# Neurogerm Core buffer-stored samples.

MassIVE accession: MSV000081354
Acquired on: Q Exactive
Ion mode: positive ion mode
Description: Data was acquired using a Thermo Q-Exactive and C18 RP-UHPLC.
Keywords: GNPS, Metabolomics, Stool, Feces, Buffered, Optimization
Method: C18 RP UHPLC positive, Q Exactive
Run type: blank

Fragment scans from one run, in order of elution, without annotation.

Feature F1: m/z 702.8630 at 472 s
mz            norm. int.
89.060        2
90.977        49
149.984       2
158.964       61
226.952       100
227.953       2
250.298       1
294.940       3
328.360       2
362.925       13

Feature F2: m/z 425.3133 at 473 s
mz            norm. int.
55.911        2
83.007        3
90.977        27
153.042       3
204.243       3
220.934       12
308.910       2
425.314       100

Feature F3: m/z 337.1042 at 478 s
mz            norm. int.
76.890        4
82.945        5
90.977        28
107.966       5
217.912       5
248.907       5
337.105       100

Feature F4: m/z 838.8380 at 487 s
mz            norm. int.
90.011        2
90.977        39
158.964       52
171.021       2
179.175       2
226.952       100
233.082       2
294.938       3
348.163       2
362.926       17
426.008       2
430.915       8
557.456       2
581.056       2
741.297       2

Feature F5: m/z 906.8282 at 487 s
mz            norm. int.
73.968        3
90.977        38
131.859       3
158.964       39
222.934       2
226.952       100
294.940       3
362.927       13
430.913       11
665.666       3
890.598       3

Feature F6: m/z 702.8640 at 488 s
mz            norm. int.
59.050        1
90.977        45
158.964       56
194.183       1
196.024       1
226.952       100
294.939       4
362.926       15
430.918       1
636.264       1

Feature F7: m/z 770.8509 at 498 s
mz            norm. int.
90.977        48
158.964       60
178.197       1
216.924       1
226.952       100
248.271       1
294.938       2
362.926       15
430.915       5
539.406       1
571.274       2

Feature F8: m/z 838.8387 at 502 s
mz            norm. int.
90.977        36
126.086       1
158.964       48
226.952       100
294.939       3
362.927       16
384.709       1
430.914       10
624.183       2

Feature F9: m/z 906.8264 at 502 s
mz            norm. int.
50.044        1
61.010        2
67.984        2
70.075        2
90.977        40
91.931        2
139.869       2
158.964       57
225.275       2
226.952       100
362.926       19
430.916       8
615.677       2

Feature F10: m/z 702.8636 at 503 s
mz            norm. int.
90.977        49
158.964       63
226.952       100
294.939       4
362.926       14
430.914       1

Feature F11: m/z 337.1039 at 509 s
mz            norm. int.
64.978        4
80.948        5
87.945        4
90.977        29
158.964       6
184.889       20
218.242       4
240.975       4
287.866       4
296.149       7
337.105       100

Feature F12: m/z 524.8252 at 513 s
mz            norm. int.
85.105        4
167.206       4
184.889       100
185.889       5
252.876       79
320.863       44
454.486       4

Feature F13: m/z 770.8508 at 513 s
mz            norm. int.
90.977        52
158.964       57
226.952       100
294.940       4
362.927       15
365.009       1
430.913       6

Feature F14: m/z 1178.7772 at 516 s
mz            norm. int.
90.977        42
95.903        5
101.102       5
158.964       39
226.952       100
264.125       6
362.930       7
410.926       5
559.341       7

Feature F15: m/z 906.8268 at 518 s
mz            norm. int.
90.977        39
158.964       47
181.010       1
217.802       1
226.952       100
294.940       3
362.925       18
403.439       2
430.914       14
454.173       2

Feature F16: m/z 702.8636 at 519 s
mz            norm. int.
90.977        54
158.964       61
226.952       100
227.956       1
294.938       5
362.926       16
430.915       5

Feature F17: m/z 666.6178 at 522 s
mz            norm. int.
61.068        7
90.929        7
90.977        73
98.943        9
116.132       7
158.964       69
226.951       100
244.157       7
382.347       13
451.547       8
666.619       59

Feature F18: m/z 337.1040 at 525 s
mz            norm. int.
64.978        6
90.977        37
158.964       15
159.968       5
184.889       33
188.227       4
226.951       6
296.150       6
337.104       100

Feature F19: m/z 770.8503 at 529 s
mz            norm. int.
90.977        46
158.964       54
226.952       100
294.939       3
362.926       18
430.914       6

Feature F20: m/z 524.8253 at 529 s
mz            norm. int.
158.964       2
184.889       100
252.876       74
320.863       46
388.851       5
418.156       3

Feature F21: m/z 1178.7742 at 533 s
mz            norm. int.
90.976        34
158.964       44
226.952       100
237.907       3
362.925       6
429.186       4
430.912       5

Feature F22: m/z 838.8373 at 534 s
mz            norm. int.
90.977        37
158.964       54
226.952       100
227.955       1
294.938       4
362.927       17
430.914       10

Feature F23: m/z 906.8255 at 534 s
mz            norm. int.
90.977        41
158.964       54
226.952       100
227.956       1
294.939       2
331.689       1
362.926       18
430.914       14

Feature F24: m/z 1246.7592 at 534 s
mz            norm. int.
90.977        31
119.086       5
158.964       44
226.952       100
246.247       5
362.924       10
377.096       5
426.811       6
430.911       6
452.032       5
497.212       4
768.191       5

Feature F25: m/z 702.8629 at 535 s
mz            norm. int.
90.977        49
158.964       54
226.952       100
227.955       1
294.938       5
362.926       14
430.915       3

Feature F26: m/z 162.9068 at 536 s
mz            norm. int.
64.076        23
88.893        25
105.033       61
111.932       24
122.072       29
139.988       100

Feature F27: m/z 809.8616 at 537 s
mz            norm. int.
67.017        5
90.976        59
96.114        5
129.987       86
158.964       68
197.976       15
226.951       93
265.962       100
349.981       7
362.925       9

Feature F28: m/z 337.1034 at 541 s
mz            norm. int.
64.978        9
80.948        4
82.945        4
90.977        81
91.930        5
108.041       4
132.987       5
158.964       45
159.968       5
184.889       42
226.951       22
296.150       16
333.828       5
337.104       100

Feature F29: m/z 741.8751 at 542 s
mz            norm. int.
62.982        5
68.032        4
90.977        51
129.987       100
158.964       56
197.975       28
226.951       98
236.926       5
265.962       98
362.920       5
483.254       5

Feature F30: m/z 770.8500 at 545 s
mz            norm. int.
90.977        45
158.964       53
226.951       100
227.954       2
294.938       4
362.926       17
430.913       5

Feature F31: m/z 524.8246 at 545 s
mz            norm. int.
82.945        3
142.897       3
164.826       3
184.889       100
185.888       3
252.876       85
320.863       52

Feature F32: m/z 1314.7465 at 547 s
mz            norm. int.
57.009        6
90.977        25
158.964       49
219.802       7
226.951       100
263.225       7
574.271       7
577.128       7
581.199       7
641.364       7
898.657       8

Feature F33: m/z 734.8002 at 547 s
mz            norm. int.
90.977        50
96.092        3
108.917       3
158.964       45
226.951       100
265.961       4
315.092       4
362.927       5
385.969       3

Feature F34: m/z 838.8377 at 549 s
mz            norm. int.
90.977        38
158.964       50
226.951       100
294.939       4
362.926       18
430.914       10

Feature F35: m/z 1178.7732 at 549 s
mz            norm. int.
69.895        3
90.977        37
109.007       3
158.964       42
177.807       4
226.952       100
226.972       6
362.927       5
430.915       8
625.366       4

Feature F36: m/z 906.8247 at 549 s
mz            norm. int.
90.977        43
91.925        1
158.964       53
226.951       100
294.937       2
362.926       19
430.915       13

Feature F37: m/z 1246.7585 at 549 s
mz            norm. int.
90.977        36
107.882       4
158.964       36
226.951       100
240.231       3
362.927       9
429.170       4
430.912       7
462.831       4
648.150       5
856.108       5

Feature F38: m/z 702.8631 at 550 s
mz            norm. int.
90.977        48
158.964       57
226.951       100
294.938       4
362.927       13
430.915       3

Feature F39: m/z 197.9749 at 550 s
mz            norm. int.
62.982        100
67.992        2
74.097        2
90.977        4
117.989       2
129.988       85
158.153       4
180.138       2

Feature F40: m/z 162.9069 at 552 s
mz            norm. int.
105.033       29
120.959       19
125.996       23
139.988       100
145.052       20

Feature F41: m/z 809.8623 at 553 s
mz            norm. int.
62.982        5
78.941        5
90.977        66
129.987       91
158.964       53
186.136       5
197.975       26
208.842       6
226.951       100
252.968       6
265.962       98
324.088       6
401.938       12
422.792       6
480.733       5
700.225       7

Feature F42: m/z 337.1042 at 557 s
mz            norm. int.
63.938        4
64.978        6
90.977        70
91.980        5
132.987       6
133.983       5
158.964       25
175.892       5
184.889       26
226.951       20
236.095       5
296.150       9
320.098       5
337.104       100

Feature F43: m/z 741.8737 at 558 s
mz            norm. int.
62.982        7
90.977        67
120.871       3
129.988       98
158.964       52
197.976       26
226.952       78
265.962       100
333.948       4
362.928       7
401.936       18

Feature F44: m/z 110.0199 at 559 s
mz            norm. int.
69.045        4
72.937        2
77.999        4
86.006        3
87.004        100
88.004        5
90.948        1
96.009        14
97.010        6

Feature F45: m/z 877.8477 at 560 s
mz            norm. int.
50.921        4
90.977        56
129.988       65
154.837       7
158.964       59
197.975       12
226.951       100
246.843       8
265.962       80
362.925       11
401.936       14
821.785       10
832.704       8

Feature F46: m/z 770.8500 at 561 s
mz            norm. int.
90.977        49
158.964       54
226.952       100
294.937       4
362.927       17
430.913       6

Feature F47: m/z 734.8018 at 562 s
mz            norm. int.
90.977        52
158.964       55
178.124       3
226.952       100
294.938       4
362.928       13
434.689       3
568.333       4

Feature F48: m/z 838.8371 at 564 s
mz            norm. int.
90.977        37
129.988       1
158.964       57
226.952       100
227.955       1
265.965       1
294.940       4
362.926       20
430.913       14

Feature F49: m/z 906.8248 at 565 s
mz            norm. int.
90.977        36
158.964       43
166.958       1
226.952       100
265.963       1
294.846       1
294.938       3
362.926       16
430.912       11
518.380       1
634.714       1

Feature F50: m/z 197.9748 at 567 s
mz            norm. int.
53.019        1
62.982        100
72.900        2
85.998        2
90.977        8
129.988       96
180.138       8

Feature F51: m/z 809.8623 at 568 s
mz            norm. int.
62.982        7
90.977        47
126.921       4
129.987       79
158.964       56
197.975       17
226.952       79
265.962       100
333.168       4
362.926       18
401.937       16
627.726       5
741.773       5
